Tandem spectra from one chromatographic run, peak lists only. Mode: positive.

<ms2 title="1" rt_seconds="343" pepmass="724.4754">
<mzs>180.898 222.888 229.255 234.120 247.949 334.785 362.817 419.116 423.261 426.847 437.194 437.243 438.197 439.198 459.045 470.824 513.775 649.666</mzs>
<intensities>35 35 48 37 38 43 42 41 41 35 1000 151 398 100 36 40 48 35</intensities>
</ms2>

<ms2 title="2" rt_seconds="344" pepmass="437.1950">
<mzs>121.099 122.946 157.009 173.076 197.098 248.939 252.142 254.877 256.104 283.072 303.150 334.941 339.237 340.311 379.062 401.181 431.910 437.195</mzs>
<intensities>125 83 102 73 70 67 59 77 65 73 73 80 77 56 60 72 108 1000</intensities>
</ms2>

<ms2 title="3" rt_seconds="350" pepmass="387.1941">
<mzs>95.093 98.985 107.089 158.032 168.106 175.015 176.016 193.023 193.060 199.037 227.049 245.057 259.039 260.102 275.072 276.879 298.320 331.131</mzs>
<intensities>127 169 149 138 125 1000 240 172 163 125 167 149 134 151 457 140 129 548</intensities>
</ms2>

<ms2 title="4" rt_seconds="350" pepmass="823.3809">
<mzs>165.086 296.017 381.131 409.170 410.186 431.910 437.197 437.276 438.192 439.204 439.234 482.975 529.520 566.185 570.887 639.351 643.045 661.940</mzs>
<intensities>151 113 118 257 204 118 1000 195 604 118 147 113 120 123 168 147 135 144</intensities>
</ms2>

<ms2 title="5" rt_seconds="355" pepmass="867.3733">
<mzs>159.091 254.046 279.163 337.095 341.177 347.251 385.147 405.409 422.672 437.199 453.085 453.169 453.225 454.171 455.164 456.172 520.887 711.240</mzs>
<intensities>41 31 31 32 37 34 37 40 44 48 32 1000 36 252 130 46 34 37</intensities>
</ms2>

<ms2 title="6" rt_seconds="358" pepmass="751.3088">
<mzs>110.074 170.862 209.981 291.991 303.080 337.100 386.971 397.197 404.037 437.196 438.197 439.199 439.254 440.200 447.020 453.173 471.286 545.972</mzs>
<intensities>45 49 57 55 52 115 46 63 38 1000 210 46 43 41 42 42 54 51</intensities>
</ms2>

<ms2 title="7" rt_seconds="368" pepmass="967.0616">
<mzs>168.042 285.868 437.195 438.196 439.304 441.811 483.219 485.902 496.161 550.212 552.167 552.882 552.980 553.022 555.123 557.145 807.883 816.710</mzs>
<intensities>145 120 1000 219 177 113 104 113 108 141 106 124 117 136 152 106 108 152</intensities>
</ms2>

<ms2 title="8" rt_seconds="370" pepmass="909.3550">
<mzs>185.077 382.926 388.121 434.276 437.195 437.268 438.197 439.201 440.207 453.148 464.200 495.157 497.156 499.159 501.306 578.789 599.103 657.023</mzs>
<intensities>79 93 81 111 1000 118 260 164 98 93 96 238 214 139 81 82 91 104</intensities>
</ms2>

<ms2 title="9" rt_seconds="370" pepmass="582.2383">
<mzs>120.075 149.093 164.846 166.089 167.102 169.069 191.019 222.942 248.049 250.116 307.108 315.982 332.315 424.984 437.193 438.199 439.196 451.127</mzs>
<intensities>96 120 99 74 74 122 96 106 120 122 81 74 97 79 1000 396 185 78</intensities>
</ms2>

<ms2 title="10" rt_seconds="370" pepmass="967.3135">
<mzs>281.128 308.957 405.957 437.195 438.198 439.198 469.001 503.191 511.112 512.125 513.127 514.115 549.095 612.224 721.347 858.917 890.945 922.036</mzs>
<intensities>66 69 77 1000 345 141 68 66 102 81 89 77 154 72 76 78 64 64</intensities>
</ms2>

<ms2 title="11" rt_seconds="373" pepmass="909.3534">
<mzs>111.071 309.870 401.189 429.055 436.994 437.195 438.197 459.177 471.156 491.127 492.144 492.206 493.084 495.157 496.153 497.239 499.170 661.178</mzs>
<intensities>80 67 91 63 65 1000 333 94 68 80 97 73 64 203 158 65 125 82</intensities>
</ms2>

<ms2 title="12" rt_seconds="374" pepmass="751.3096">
<mzs>135.003 301.128 333.883 337.106 337.197 337.233 338.108 338.302 350.738 437.193 438.195 438.254 439.200 439.245 440.517 478.894 535.111 637.116</mzs>
<intensities>95 64 60 712 56 57 104 81 61 1000 109 77 106 61 60 62 62 63</intensities>
</ms2>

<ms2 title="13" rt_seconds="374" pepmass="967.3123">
<mzs>437.060 437.194 438.196 439.212 452.788 512.140 513.113 514.106 531.906 549.094 550.092 550.207 557.153 667.660 903.061 909.069 914.682 915.818</mzs>
<intensities>87 1000 287 152 76 82 76 102 79 98 150 79 89 87 102 87 95 94</intensities>
</ms2>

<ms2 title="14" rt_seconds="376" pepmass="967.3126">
<mzs>80.949 232.832 236.266 250.919 320.984 437.195 438.196 439.213 453.185 464.825 513.115 549.095 556.961 569.107 667.597 691.073 785.022 903.938</mzs>
<intensities>112 102 94 110 126 1000 401 122 120 90 196 165 124 92 90 116 88 124</intensities>
</ms2>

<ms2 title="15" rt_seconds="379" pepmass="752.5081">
<mzs>143.984 315.170 332.066 337.106 338.112 338.302 339.306 341.404 348.909 384.874 437.193 438.196 438.983 439.201 503.205 565.183 618.241 735.351</mzs>
<intensities>51 59 62 365 113 207 128 51 52 59 1000 194 66 53 61 64 52 53</intensities>
</ms2>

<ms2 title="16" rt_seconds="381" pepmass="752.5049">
<mzs>87.098 89.055 281.078 299.210 303.114 331.700 337.107 338.109 338.304 339.306 343.155 414.170 437.194 438.204 439.202 440.242 502.153 551.113</mzs>
<intensities>45 57 42 50 45 45 558 79 277 58 51 43 1000 308 77 44 44 44</intensities>
</ms2>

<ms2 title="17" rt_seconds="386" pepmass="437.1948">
<mzs>119.088 149.020 169.043 175.074 217.100 219.006 258.959 259.295 283.983 303.063 303.123 303.174 304.119 331.870 349.176 423.997 435.258 437.192</mzs>
<intensities>107 101 89 107 96 131 128 92 91 206 497 91 94 82 87 135 105 1000</intensities>
</ms2>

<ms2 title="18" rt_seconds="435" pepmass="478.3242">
<mzs>95.085 117.011 176.059 179.055 188.825 218.101 300.156 329.204 337.091 411.838 419.177 421.010 421.214 434.264 448.278 449.288 449.322 478.325</mzs>
<intensities>91 104 106 97 141 125 89 115 97 95 148 100 98 95 116 174 93 1000</intensities>
</ms2>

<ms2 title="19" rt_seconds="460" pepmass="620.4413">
<mzs>164.925 184.979 196.866 207.130 210.053 226.943 234.921 274.054 276.822 300.873 312.750 323.936 338.095 356.063 444.275 477.995 598.004 620.447</mzs>
<intensities>125 211 156 128 147 139 189 117 156 164 181 175 156 119 139 156 142 1000</intensities>
</ms2>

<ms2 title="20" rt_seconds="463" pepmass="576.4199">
<mzs>82.946 90.986 107.053 157.039 224.027 239.086 284.891 286.925 301.974 308.249 318.109 336.274 337.836 353.006 373.294 405.896 574.479 576.417</mzs>
<intensities>169 169 107 204 107 161 113 174 126 131 182 177 118 105 121 156 110 1000</intensities>
</ms2>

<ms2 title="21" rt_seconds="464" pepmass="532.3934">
<mzs>140.905 148.008 161.012 179.119 193.022 202.988 251.133 272.970 303.967 321.148 340.788 349.185 355.149 391.210 427.139 471.243 529.745 532.394</mzs>
<intensities>116 130 92 107 152 102 90 118 123 142 95 140 140 121 128 104 109 1000</intensities>
</ms2>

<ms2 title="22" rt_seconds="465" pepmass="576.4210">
<mzs>90.988 119.086 133.082 135.000 149.047 151.010 176.060 194.983 256.839 271.127 287.319 291.245 298.243 333.967 373.221 564.196 574.369 576.419</mzs>
<intensities>166 169 177 288 182 169 346 208 169 190 172 172 182 187 172 174 182 1000</intensities>
</ms2>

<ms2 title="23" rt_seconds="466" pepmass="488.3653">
<mzs>83.090 125.097 134.021 138.909 157.094 167.010 199.090 212.008 222.892 255.048 296.298 305.155 340.351 345.220 373.125 413.074 461.028 488.365</mzs>
<intensities>101 82 104 93 88 76 96 72 95 70 76 146 96 76 90 99 108 1000</intensities>
</ms2>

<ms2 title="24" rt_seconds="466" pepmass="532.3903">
<mzs>135.001 162.061 176.059 189.120 212.083 225.078 248.873 262.899 287.269 334.116 343.133 350.199 351.073 357.160 366.915 481.473 516.360 532.390</mzs>
<intensities>248 174 163 182 167 155 209 267 198 221 186 232 190 178 201 240 170 1000</intensities>
</ms2>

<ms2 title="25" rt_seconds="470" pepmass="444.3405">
<mzs>149.103 151.073 151.112 162.051 170.102 192.995 257.014 261.129 261.152 273.190 279.937 302.773 307.921 310.175 325.326 343.184 402.265 444.339</mzs>
<intensities>158 224 162 152 162 148 185 168 248 195 148 257 165 191 234 257 198 1000</intensities>
</ms2>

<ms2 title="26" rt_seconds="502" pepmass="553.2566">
<mzs>89.056 119.084 147.013 160.045 165.150 200.866 219.055 297.064 299.189 352.150 386.322 410.963 419.185 420.182 434.160 499.278 550.626 553.257</mzs>
<intensities>95 100 115 95 98 103 120 120 92 110 110 107 97 139 92 93 95 1000</intensities>
</ms2>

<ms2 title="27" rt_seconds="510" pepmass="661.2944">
<mzs>659.290 661.297</mzs>
<intensities>1000 156</intensities>
</ms2>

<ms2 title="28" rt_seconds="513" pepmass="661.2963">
<mzs>135.000 164.936 177.103 256.129 256.823 359.210 384.862 393.175 430.234 455.288 456.935 488.891 555.283 641.313 658.395 659.289 659.462 661.303</mzs>
<intensities>72 95 104 66 74 78 99 72 69 73 76 94 70 66 74 1000 66 156</intensities>
</ms2>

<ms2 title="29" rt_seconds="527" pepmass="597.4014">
<mzs>90.976 105.075 107.048 219.172 220.179 221.179 298.811 308.088 309.139 310.314 317.173 329.130 394.298 413.332 463.100 477.863 587.622 594.436</mzs>
<intensities>104 129 93 1000 162 91 100 129 109 91 84 93 102 84 87 111 98 86</intensities>
</ms2>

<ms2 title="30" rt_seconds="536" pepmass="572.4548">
<mzs>88.076 89.085 128.963 176.063 184.890 200.912 202.900 216.922 255.922 261.878 270.278 270.316 271.281 286.858 325.100 354.202 454.779 572.461</mzs>
<intensities>231 113 97 115 97 105 109 111 134 134 1000 121 142 125 152 101 103 421</intensities>
</ms2>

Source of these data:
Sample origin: Homo sapiens
Instrument: maXis
Study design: Cross-sectional and some longitudinal sputum samples from adult patients were profiled by untargeted LC-MS/MS to relate sputum metabolome to disease severity and microbiome. Samples were extracted with ethyl acetate/methanol and with ethanol.
Sample: material: mouth rinse; method: C18 reversed-phase, positive ESI, maXis qTOF
Study: Cross Sectional CF Sputum Samples
